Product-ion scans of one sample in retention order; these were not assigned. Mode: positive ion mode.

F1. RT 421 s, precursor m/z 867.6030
#Product m/z  relative abundance
867.6010  1.000
865.5843  0.014
864.6514  0.017
864.5756  0.039
863.6452  0.011
863.5677  0.043

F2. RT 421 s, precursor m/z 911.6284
#Product m/z  relative abundance
911.6284  1.000
909.6771  0.009
909.6039  0.019
908.6976  0.008
908.5989  0.071
907.6735  0.027
907.5964  0.094

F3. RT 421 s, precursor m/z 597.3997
#Product m/z  relative abundance
595.3643  0.091
594.8663  0.090
594.3586  0.160
321.1935  0.039
310.2846  0.287
309.2787  1.000
301.2201  0.049
283.2671  0.040
279.2096  0.047
265.2519  0.041
247.2419  0.043
239.1496  0.046
221.1370  0.065
199.1274  0.040
177.1135  0.228
134.0889  0.042
133.0868  0.281
117.0931  0.055
99.1181  0.049
95.0845  0.046
89.0604  0.272
87.0436  0.043

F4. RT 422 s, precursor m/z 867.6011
#Product m/z  relative abundance
867.6022  1.000
865.5891  0.018
864.6511  0.009
864.5706  0.037
863.6446  0.023
863.5668  0.058

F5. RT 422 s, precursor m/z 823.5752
#Product m/z  relative abundance
823.5754  1.000
821.5568  0.013
820.6122  0.007
820.5457  0.025
819.6256  0.011
819.5419  0.031
283.2617  0.005
89.0594  0.007

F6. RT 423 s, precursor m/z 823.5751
#Product m/z  relative abundance
823.5763  1.000
821.5567  0.017
820.5483  0.029
819.6248  0.013
819.5419  0.041
133.0854  0.005

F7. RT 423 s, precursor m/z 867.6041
#Product m/z  relative abundance
867.6024  1.000
865.5847  0.025
864.6396  0.010
864.5740  0.057
863.6631  0.015
863.5697  0.063
411.3633  0.012
283.2603  0.005

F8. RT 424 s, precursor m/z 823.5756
#Product m/z  relative abundance
823.5744  1.000
821.5567  0.023
820.6324  0.009
820.5434  0.035
819.6299  0.009
819.5431  0.041

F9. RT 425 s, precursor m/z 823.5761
#Product m/z  relative abundance
823.5746  1.000
821.5571  0.017
820.5441  0.032
819.6115  0.013
819.5455  0.056
309.2768  0.005

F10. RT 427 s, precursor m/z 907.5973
#Product m/z  relative abundance
907.5969  1.000
905.5864  0.014
904.6471  0.009
903.6492  0.009
845.6261  0.007
625.3315  0.007
310.2829  0.007
309.2812  0.012
133.0853  0.014
89.0596  0.008

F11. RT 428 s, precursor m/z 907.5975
#Product m/z  relative abundance
907.5959  1.000
905.6368  0.009
905.5597  0.010
904.6567  0.009
903.6433  0.013
845.6123  0.007
625.3407  0.010
311.2870  0.007
310.2794  0.009
309.2795  0.016
89.0596  0.010

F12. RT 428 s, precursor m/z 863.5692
#Product m/z  relative abundance
863.5697  1.000
862.0350  0.005
861.5850  0.007
861.5364  0.009
860.6257  0.011
859.6422  0.008
801.6034  0.010
581.3201  0.018
310.2848  0.012
309.2799  0.012
271.2633  0.006
177.1129  0.007
147.1052  0.005
134.0872  0.005
133.0854  0.013
